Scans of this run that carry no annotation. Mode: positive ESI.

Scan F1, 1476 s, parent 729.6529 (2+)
105.0698   51
117.0699   25
122.0962   9
131.0854   33
145.1012   11
355.2986   12
384.3258   100
385.3280   23
386.3400   34
401.3523   43
402.3553   11
403.3665   9
412.3570   69
429.3833   29

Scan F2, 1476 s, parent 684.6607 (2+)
100.1119   33
105.0697   58
117.0696   30
131.0856   38
356.3035   14
382.3856   46
383.3897   43
384.3261   100
384.3893   25
385.3292   98
386.3406   21
401.3531   30
402.3542   32
648.6389   50

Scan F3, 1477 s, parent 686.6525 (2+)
105.0698   94
106.0732   17
117.0699   12
122.0963   10
131.0854   19
356.3033   8
384.3253   36
385.3287   54
386.3411   94
387.3446   100
401.3532   9
402.3562   15
403.3676   12
404.3718   13

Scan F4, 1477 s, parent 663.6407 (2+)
57.0700   6
100.1120   48
117.1385   10
327.0775   6
364.3559   18
381.3833   87
383.1405   23
383.3983   5
426.7280   4
439.2034   63
495.2655   100
551.3269   47
607.3876   13
645.6294   29

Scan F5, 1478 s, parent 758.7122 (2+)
58.0652   7
74.0963   100
105.0698   27
117.0698   6
122.0957   6
131.0853   6
355.2993   9
384.3254   54
386.3408   12
401.3528   28
414.3727   56
431.3979   11

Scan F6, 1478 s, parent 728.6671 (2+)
105.0698   32
117.0698   10
122.0961   6
131.0853   20
145.1013   8
187.1481   4
355.2972   10
382.3888   7
384.3253   100
386.3407   28
401.3526   45
403.3675   5
647.6362   9
665.5959   9

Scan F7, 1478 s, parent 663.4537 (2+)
57.0700   8
83.0856   4
91.9914   6
100.1121   32
117.1382   5
364.3564   16
381.3833   59
383.1400   21
439.2036   45
495.2650   100
551.3303   35
607.3879   11
645.6282   18

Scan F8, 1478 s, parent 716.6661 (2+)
105.0698   67
117.0699   10
122.0964   11
131.0853   10
355.2983   10
358.3101   17
372.3250   7
384.3253   76
386.3411   100
387.3433   10
388.3499   7
401.3523   29
403.3687   23
667.6069   6

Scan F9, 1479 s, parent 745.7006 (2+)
60.0809   12
105.0698   45
117.0694   18
131.0854   17
355.2975   17
384.3263   100
385.3284   29
386.3419   42
387.3446   40
401.3529   68
402.3564   15
404.3710   8
665.5939   16
668.6118   9

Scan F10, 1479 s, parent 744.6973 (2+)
59.0605   10
60.0810   15
105.0699   48
117.0697   14
122.0963   8
131.0858   13
355.2994   10
382.3087   8
384.3256   86
386.3413   100
399.3361   7
401.3521   34
403.3683   24
667.6105   9

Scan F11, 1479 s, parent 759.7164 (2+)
58.0652   6
59.0606   100
74.0964   74
75.0999   6
105.0694   22
256.3857   6
384.3253   27
385.3300   32
386.3439   6
401.3549   10
402.3566   11
414.3713   16
415.3764   29
431.3994   8

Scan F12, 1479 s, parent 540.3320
50.8043   64
54.5248   54
101.0600   100
160.3822   63
327.9379   85
512.1499   85

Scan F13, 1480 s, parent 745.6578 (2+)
60.0809   7
105.0698   35
117.0699   12
131.0855   12
145.1010   8
384.3253   100
385.3293   37
386.3402   33
387.3448   31
401.3530   61
402.3551   13
403.3683   9
404.3700   8
665.5901   13

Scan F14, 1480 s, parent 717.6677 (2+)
105.0697   100
117.0698   19
122.0963   21
131.0855   24
372.3246   29
382.3105   22
384.3249   100
385.3282   28
386.3406   30
387.3444   43
399.3362   21
400.3212   20
401.3521   40
417.3469   33

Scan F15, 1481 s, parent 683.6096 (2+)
100.1119   64
101.1152   20
105.0698   37
117.0697   17
131.0855   24
355.2986   17
365.3598   22
366.3640   15
381.3830   39
382.3863   83
383.3893   58
384.3254   100
401.3508   26
647.6347   90

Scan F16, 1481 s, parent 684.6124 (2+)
100.1119   34
101.1154   16
105.0697   54
117.0698   26
131.0853   34
382.3869   46
383.3907   42
384.3253   92
384.3912   14
385.3290   100
386.3402   19
401.3519   20
402.3557   38
648.6367   50

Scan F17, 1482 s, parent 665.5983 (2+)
83.0854   7
100.1120   99
117.1384   22
364.3567   21
366.3725   23
381.3835   100
383.3988   95
647.6440   68

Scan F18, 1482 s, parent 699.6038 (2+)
95.0852   8
105.0698   81
117.0698   16
122.0963   18
131.0853   26
355.2984   15
382.3109   38
384.3259   100
399.3366   36
400.3163   13
400.3625   27
401.3523   38
417.3482   17
663.5775   11

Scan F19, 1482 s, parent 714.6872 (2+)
105.0698   67
122.0963   9
131.0852   6
384.3262   13
385.3284   9
386.3411   100
401.3503   5
403.3673   21
414.3714   17
415.3764   24

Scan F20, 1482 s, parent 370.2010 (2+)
70.0650   3
84.0807   8
86.0600   3
96.0804   2
107.0491   3
121.0651   2
131.0486   2
133.0646   3
198.1852   3
199.1882   4
325.3293   6
328.1544   9
352.1896   4
370.2007   100

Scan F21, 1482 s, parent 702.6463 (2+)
105.0697   37
106.0728   6
117.0698   16
131.0854   25
132.0886   7
145.1011   9
355.2983   12
356.3017   15
358.3101   14
384.3255   70
385.3289   100
401.3523   36
402.3551   44
666.6024   12

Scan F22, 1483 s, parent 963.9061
100.1119   40
117.1385   5
364.3553   18
381.3834   100
645.6282   83

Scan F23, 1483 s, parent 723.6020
59.0493   3
158.8561   2
174.0307   2
348.7960   2
376.4169   2
388.9514   2
470.8498   2
723.5995   100

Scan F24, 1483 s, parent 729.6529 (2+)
105.0698   58
117.0696   26
131.0854   32
145.1012   14
355.3018   13
383.3300   11
384.3257   100
385.3302   28
386.3423   33
401.3521   46
402.3552   11
412.3568   67
429.3840   30
693.6188   8

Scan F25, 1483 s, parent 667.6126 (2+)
100.1120   52
101.1153   18
105.0698   90
117.0694   14
117.1385   15
131.0855   22
381.3830   18
382.3859   36
383.3936   34
384.3257   50
384.4008   32
385.4056   25
386.3412   100
649.6525   45

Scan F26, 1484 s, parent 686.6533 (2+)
105.0698   86
106.0732   17
117.0699   8
122.0961   11
131.0854   15
356.3017   10
384.3256   41
385.3290   53
386.3412   90
387.3445   100
401.3522   14
402.3563   18
403.3672   15
404.3709   15

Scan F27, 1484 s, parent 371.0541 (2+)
57.0701   4
71.0854   5
101.0597   9
111.0439   11
116.9678   47
129.0546   18
147.0649   8
195.0359   100
268.9498   9
310.9961   6

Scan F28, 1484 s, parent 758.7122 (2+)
58.0653   9
74.0964   100
105.0698   39
117.0699   8
122.0967   5
131.0854   10
355.2973   8
384.3259   56
386.3414   16
401.3527   25
414.3718   56
431.3982   19
454.0052   5
695.6313   7

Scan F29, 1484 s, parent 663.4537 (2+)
57.0700   10
100.1119   39
117.1384   9
364.3556   13
381.3835   61
383.1400   18
439.2040   40
495.2655   100
551.3275   33
607.3870   9
645.6291   15

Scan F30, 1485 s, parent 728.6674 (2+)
105.0698   36
117.0699   19
122.0964   6
131.0853   19
143.0853   5
145.1011   6
355.2984   16
367.3001   7
382.3864   5
384.3257   100
386.3422   27
401.3526   48
647.6378   7
665.5967   7

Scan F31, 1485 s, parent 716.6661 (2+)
105.0697   57
117.0698   7
122.0961   8
131.0855   13
355.2995   11
358.3093   19
372.3270   5
384.3253   77
386.3409   100
387.3444   7
388.3469   7
401.3528   30
403.3681   24
667.6124   9

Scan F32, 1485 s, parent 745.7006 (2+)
60.0808   10
105.0697   33
117.0697   9
122.0964   7
131.0854   11
355.2985   13
384.3254   100
385.3287   27
386.3414   29
387.3450   34
401.3518   54
402.3561   12
404.3726   8
665.5895   14

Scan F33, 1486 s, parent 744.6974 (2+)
59.0606   10
60.0557   6
60.0809   14
105.0698   51
117.0696   10
131.0855   11
355.3001   11
382.3089   8
384.3256   79
386.3411   100
399.3375   7
401.3521   37
403.3685   26
667.6115   10

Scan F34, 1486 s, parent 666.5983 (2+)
83.0854   6
100.1119   100
101.1153   14
117.1384   19
364.3566   12
365.3591   15
366.3733   14
367.3761   15
381.3834   44
382.3864   63
383.3990   48
384.4022   69
648.6475   77

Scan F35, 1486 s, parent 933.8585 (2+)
67.0544   22
69.0698   33
81.0699   37
83.0854   50
95.0854   51
97.1015   19
109.1010   24
111.1171   23
121.1010   23
135.1164   19
265.2519   21
606.5383   70
634.5762   100
715.0635   19

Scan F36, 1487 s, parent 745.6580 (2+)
60.0809   11
105.0697   44
117.0695   15
131.0854   16
355.2993   12
384.3257   100
385.3298   36
386.3403   38
387.3450   41
401.3524   52
402.3552   13
403.3685   8
404.3726   10
665.5968   15

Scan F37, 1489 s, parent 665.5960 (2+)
83.0853   4
100.1119   93
117.1385   22
364.3564   26
366.3723   24
381.3833   100
383.3988   95
384.3257   4
647.6445   67

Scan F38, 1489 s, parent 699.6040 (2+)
105.0697   88
117.0697   14
122.0963   19
131.0852   25
145.1010   10
355.2989   14
382.3087   48
384.3254   100
399.3370   31
400.3161   13
400.3626   22
401.3520   33
417.3455   23
663.5772   15

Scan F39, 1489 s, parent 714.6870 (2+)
105.0697   62
106.0731   5
117.0695   4
122.0962   6
131.0853   5
384.3261   13
385.3301   11
386.3409   100
401.3506   4
402.3555   5
403.3676   15
414.3708   21
415.3754   21

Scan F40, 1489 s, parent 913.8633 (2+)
69.0698   29
81.0697   39
83.0854   47
95.0854   51
97.1012   23
109.1009   25
121.1011   24
135.1161   20
265.2523   18
586.5529   22
606.5435   32
612.5662   23
614.5818   100
916.1448   17

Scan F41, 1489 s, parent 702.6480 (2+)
105.0697   37
106.0731   6
117.0697   18
122.0962   6
131.0854   27
145.1008   8
355.2982   15
356.3018   13
358.3096   15
384.3253   76
385.3286   100
401.3521   37
402.3552   46
666.5990   12

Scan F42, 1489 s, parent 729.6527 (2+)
105.0697   58
117.0700   26
122.0963   13
131.0854   30
145.1013   13
355.2990   12
384.3254   100
385.3285   23
386.3408   42
401.3526   47
402.3533   10
412.3566   61
429.3819   25
693.6254   10

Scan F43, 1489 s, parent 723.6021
59.0495   3
59.0607   3
75.9408   2
121.0226   2
171.2042   2
332.7870   2
495.2679   3
723.5992   100

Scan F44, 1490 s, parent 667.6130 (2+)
100.1120   56
101.1154   13
105.0698   90
117.0698   12
117.1388   13
131.0854   13
381.3839   16
382.3872   36
383.3929   36
384.3261   43
384.4022   33
385.4065   16
386.3413   100
649.6509   47

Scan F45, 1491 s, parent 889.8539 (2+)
69.0698   36
71.0855   28
81.0697   36
83.0854   28
85.1011   26
91.9984   22
95.0853   38
97.1011   39
109.1013   24
580.5289   21
588.5562   65
590.5692   100
608.5568   53
616.5837   36

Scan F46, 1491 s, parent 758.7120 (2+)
58.0653   10
74.0964   100
105.0700   27
117.0698   8
122.0963   6
131.0855   13
355.2990   8
384.3253   63
386.3422   19
401.3512   27
403.3660   5
412.3586   5
414.3729   66
431.3993   14

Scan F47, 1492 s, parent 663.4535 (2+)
57.0699   8
100.1119   36
117.1384   7
327.0800   4
364.3559   13
381.3833   73
383.1405   21
439.2023   61
495.2651   100
551.3272   44
607.3881   12
645.6325   24

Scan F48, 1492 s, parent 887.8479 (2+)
69.0698   34
71.0854   48
81.0697   40
83.0855   25
85.1008   38
95.0852   57
97.1011   27
109.1013   28
123.1169   29
580.5271   35
586.5510   100
588.5671   95
608.5580   65
614.5768   46

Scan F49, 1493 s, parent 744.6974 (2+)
59.0605   11
60.0557   10
60.0810   16
105.0698   52
117.0700   12
122.0962   10
131.0854   13
145.1009   8
355.2982   10
382.3104   9
384.3254   76
386.3412   100
401.3516   36
403.3663   24

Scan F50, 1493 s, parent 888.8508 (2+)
67.0542   24
69.0700   28
71.0854   49
81.0699   38
83.0854   37
95.0854   50
97.1010   26
109.1011   43
586.5422   28
587.5530   75
589.5674   100
605.5496   24
609.5586   29
615.5814   60

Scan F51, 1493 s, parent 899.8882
69.0695   44
81.0696   46
83.0853   43
95.0854   53
97.1010   41
109.1010   57
586.5497   53
588.5538   96
590.5558   67
598.5895   69
600.6019   100
616.5825   67
618.5889   91
622.6014   42

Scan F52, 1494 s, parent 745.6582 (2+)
60.0809   11
105.0698   45
117.0698   11
131.0853   18
355.3005   16
384.3256   100
385.3297   31
386.3409   34
387.3438   43
401.3533   65
402.3546   15
403.3675   10
404.3717   10
665.5957   15

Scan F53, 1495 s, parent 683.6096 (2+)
100.1119   63
101.1152   17
105.0697   34
117.0697   21
131.0855   24
355.2995   16
365.3604   23
366.3643   15
381.3826   44
382.3866   95
383.3896   66
384.3254   100
401.3510   30
647.6347   98

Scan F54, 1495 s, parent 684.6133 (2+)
100.1120   29
105.0697   60
117.0695   28
131.0855   41
145.1011   14
381.3828   13
382.3858   41
383.3900   42
384.3249   77
385.3286   100
386.3394   21
401.3520   25
402.3552   31
648.6390   42

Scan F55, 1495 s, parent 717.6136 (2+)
105.0698   100
117.0695   17
122.0964   18
131.0856   20
372.3254   20
382.3104   19
384.3257   75
385.3301   15
386.3412   23
387.3440   33
399.3367   21
400.3207   12
401.3528   28
417.3465   26

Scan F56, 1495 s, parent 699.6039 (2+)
105.0697   79
117.0697   14
122.0963   18
131.0854   22
143.0853   9
355.2982   16
382.3096   36
384.3249   100
399.3376   27
400.3122   9
400.3610   23
401.3525   31
417.3479   14
663.5798   13

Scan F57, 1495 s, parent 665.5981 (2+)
83.0854   5
100.1120   94
117.1385   20
364.3570   24
366.3721   24
381.3834   96
383.3991   100
384.3261   4
647.6437   62

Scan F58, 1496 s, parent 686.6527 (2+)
105.0698   93
106.0733   16
117.0695   13
122.0963   11
131.0856   13
356.3017   7
384.3254   40
385.3289   52
386.3412   91
387.3446   100
401.3528   11
402.3552   16
403.3683   12
404.3708   15

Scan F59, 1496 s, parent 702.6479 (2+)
105.0698   35
106.0733   6
117.0697   18
122.0963   5
131.0855   26
145.1010   9
355.2993   11
356.3025   16
358.3102   16
384.3256   77
385.3291   100
401.3521   34
402.3554   45
666.6019   11

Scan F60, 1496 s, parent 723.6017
53.8148   1
57.4715   1
59.0492   2
59.0606   3
65.6837   1
114.2368   2
191.4063   2
217.5647   2
310.5280   2
723.6001   100

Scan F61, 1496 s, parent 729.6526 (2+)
105.0698   44
117.0698   25
131.0854   29
145.1011   13
355.2988   11
383.3291   10
384.3253   100
385.3291   27
386.3410   33
401.3520   38
402.3552   13
403.3652   8
412.3570   66
429.3842   28

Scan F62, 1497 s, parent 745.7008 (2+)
60.0808   9
105.0698   36
117.0696   13
131.0855   12
355.2975   16
384.3256   100
385.3296   32
386.3416   31
387.3453   38
401.3531   56
402.3544   10
404.3683   12
665.5949   17
668.6107   7

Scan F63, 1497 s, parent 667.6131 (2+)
100.1120   53
101.1153   17
105.0698   86
117.0699   16
131.0853   15
355.2989   11
381.3841   14
382.3865   33
383.3917   35
384.3261   41
384.4015   29
385.4046   29
386.3411   100
649.6503   49

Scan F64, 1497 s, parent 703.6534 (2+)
105.0698   42
106.0732   14
117.0698   19
131.0854   20
356.3014   14
358.3097   11
359.3134   21
384.3259   46
385.3289   100
386.3323   59
401.3520   21
402.3556   43
403.3589   29
667.6032   13

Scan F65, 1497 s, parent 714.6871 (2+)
105.0698   62
106.0733   5
117.0697   5
122.0962   6
131.0855   6
384.3245   17
385.3295   9
386.3412   100
401.3517   5
403.3685   13
414.3732   19
415.3759   24
431.4000   4

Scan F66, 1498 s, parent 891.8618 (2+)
71.0856   54
81.0700   39
83.0854   51
93.0504   26
95.0854   50
97.1012   40
109.1009   29
195.6554   26
308.0713   25
354.8267   25
442.1935   24
590.5605   100
592.5740   89
608.5511   34

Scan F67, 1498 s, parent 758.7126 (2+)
58.0653   12
74.0963   100
105.0697   36
117.0694   8
131.0856   16
145.1013   7
355.2975   7
384.3251   62
386.3416   17
401.3521   32
412.3560   7
414.3730   71
431.3988   12
695.6373   7

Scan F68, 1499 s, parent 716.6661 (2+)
95.0853   5
105.0699   47
117.0699   8
122.0966   10
131.0853   10
355.3008   11
358.3103   18
369.3497   5
384.3257   59
386.3410   100
387.3430   10
401.3517   22
403.3682   18
667.6074   5

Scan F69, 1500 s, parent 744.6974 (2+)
59.0605   9
60.0556   7
60.0809   14
105.0698   52
117.0697   11
122.0964   8
131.0852   12
355.2989   8
384.3254   75
386.3410   100
399.3380   6
401.3526   39
403.3676   24
667.6083   7

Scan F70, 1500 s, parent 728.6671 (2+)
105.0697   39
117.0699   10
122.0963   8
131.0853   13
145.1010   7
354.7296   5
355.2991   13
382.3893   5
383.3862   5
384.3258   100
386.3397   29
401.3514   53
647.6288   7
665.5935   15

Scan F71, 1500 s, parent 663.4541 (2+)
57.0700   8
91.9979   6
100.1121   33
117.1383   9
327.0780   5
364.3565   16
381.3833   58
383.1413   16
439.2025   53
495.2649   100
551.3285   34
607.3890   11
645.6314   22

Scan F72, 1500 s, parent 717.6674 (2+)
105.0697   100
117.0694   17
122.0963   16
131.0858   21
355.2987   18
372.3254   26
382.3110   21
384.3254   95
385.3286   25
386.3401   28
387.3449   36
399.3368   19
401.3511   41
417.3465   35

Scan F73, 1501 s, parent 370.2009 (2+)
70.0651   3
84.0807   9
86.0599   3
107.0489   4
121.0651   2
133.0645   3
145.0645   2
161.1326   2
198.1847   4
199.1886   4
325.3300   9
328.1532   8
352.1880   3
370.2006   100

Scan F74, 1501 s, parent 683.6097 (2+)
100.1119   52
101.1152   16
105.0698   29
117.0696   16
131.0852   24
355.2992   12
365.3592   20
366.3629   14
381.3839   37
382.3867   79
383.3896   54
384.3256   100
401.3523   30
647.6348   81

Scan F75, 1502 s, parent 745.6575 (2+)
60.0808   10
105.0698   47
106.0731   7
117.0700   10
131.0852   16
355.3004   17
384.3255   100
385.3277   33
386.3401   33
387.3445   40
401.3529   56
402.3511   13
404.3690   10
665.5970   16

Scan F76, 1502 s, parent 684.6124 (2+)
100.1120   31
105.0699   54
117.0699   21
131.0853   22
381.3819   14
382.3869   37
383.3893   36
384.3257   75
384.3924   17
385.3287   100
386.3402   18
401.3529   26
402.3566   32
648.6389   42

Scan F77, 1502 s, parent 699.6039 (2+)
105.0697   75
117.0697   17
122.0963   22
131.0852   25
145.1010   14
355.2994   17
382.3112   37
384.3255   100
399.3375   26
400.3163   11
400.3629   20
401.3537   38
417.3469   21
663.5801   17

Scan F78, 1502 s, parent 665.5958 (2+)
83.0855   5
100.1119   98
117.1384   22
364.3567   26
366.3723   24
381.3833   100
383.3989   97
647.6441   66

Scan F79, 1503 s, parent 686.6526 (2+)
105.0697   87
106.0731   17
117.0699   12
122.0963   11
131.0855   15
356.3031   8
384.3253   34
385.3288   49
386.3410   86
387.3443   100
401.3526   8
402.3552   19
403.3663   11
404.3712   14

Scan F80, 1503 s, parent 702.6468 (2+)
105.0698   34
106.0734   7
117.0698   18
122.0962   6
131.0853   23
145.1010   9
355.2979   12
356.3022   13
358.3098   14
384.3255   76
385.3288   100
401.3516   34
402.3556   48
666.6010   12

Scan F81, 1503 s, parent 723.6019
59.0492   3
59.0605   2
253.0837   2
298.8055   2
355.9197   2
617.0660   2
723.5997   100

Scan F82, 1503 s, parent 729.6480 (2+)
105.0697   55
117.0697   28
131.0854   32
355.2991   11
383.3301   10
384.3257   100
385.3277   25
386.3414   34
401.3528   43
402.3538   12
403.3662   8
412.3571   65
429.3822   32
693.6290   10

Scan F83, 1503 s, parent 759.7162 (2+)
58.0652   5
59.0605   100
74.0964   77
75.1001   5
97.0760   7
105.0700   26
131.0855   9
384.3261   24
385.3290   15
401.3523   11
402.3543   9
414.3740   23
415.3774   22
649.3302   6

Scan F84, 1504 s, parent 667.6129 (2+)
100.1120   56
101.1152   16
105.0698   92
117.0697   17
117.1385   10
131.0854   17
381.3838   17
382.3863   29
383.3930   34
384.3265   54
384.4015   35
385.4060   22
386.3409   100
649.6507   45

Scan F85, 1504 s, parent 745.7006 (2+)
60.0809   12
105.0698   40
117.0697   15
131.0854   14
145.1009   9
355.2999   13
384.3254   100
385.3290   28
386.3407   28
387.3439   42
401.3523   65
402.3548   12
404.3708   11
665.5921   18

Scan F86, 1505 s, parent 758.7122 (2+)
58.0653   7
74.0964   100
105.0697   35
117.0697   6
122.0962   5
131.0855   11
355.2982   7
384.3253   57
386.3406   11
401.3515   23
414.3717   54
431.3983   13
695.6464   7

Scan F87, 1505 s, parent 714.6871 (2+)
105.0698   57
106.0734   5
122.0965   8
131.0852   4
384.3248   14
385.3274   12
386.3412   100
387.3430   5
403.3678   13
414.3723   17
415.3755   20

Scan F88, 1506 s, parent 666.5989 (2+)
83.0855   7
100.1119   100
101.1151   18
117.1385   20
364.3563   10
365.3610   15
366.3717   12
367.3749   16
381.3831   49
382.3864   65
383.3992   53
384.4019   66
648.6473   74

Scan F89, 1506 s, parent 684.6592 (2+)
100.1119   27
101.1154   13
105.0698   52
117.0697   30
131.0855   32
382.3865   36
383.3886   36
384.3251   64
384.3924   13
385.3286   100
386.3417   25
401.3508   26
402.3550   30
648.6389   42

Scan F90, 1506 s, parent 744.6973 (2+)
59.0605   8
60.0558   8
60.0809   18
105.0698   55
117.0693   12
131.0856   15
355.3008   12
382.3113   8
384.3256   80
386.3412   100
399.3361   9
400.3564   8
401.3513   40
403.3677   28

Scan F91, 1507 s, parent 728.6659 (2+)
105.0697   34
117.0696   11
122.0964   5
131.0855   15
145.1011   8
355.2983   16
367.2988   7
382.3858   6
383.3909   6
384.3253   100
386.3430   28
401.3526   47
647.6301   10
665.5930   13

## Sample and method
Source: Homo sapiens
Instrument: Thermo Q Exactive Orbitrap
Method: reversed phase C30, positive mode
Material: lung cancer cells
Strain: A549
Time: 24 hours
Genotype: wild type
Sample: sample source: A549 cell line
Title: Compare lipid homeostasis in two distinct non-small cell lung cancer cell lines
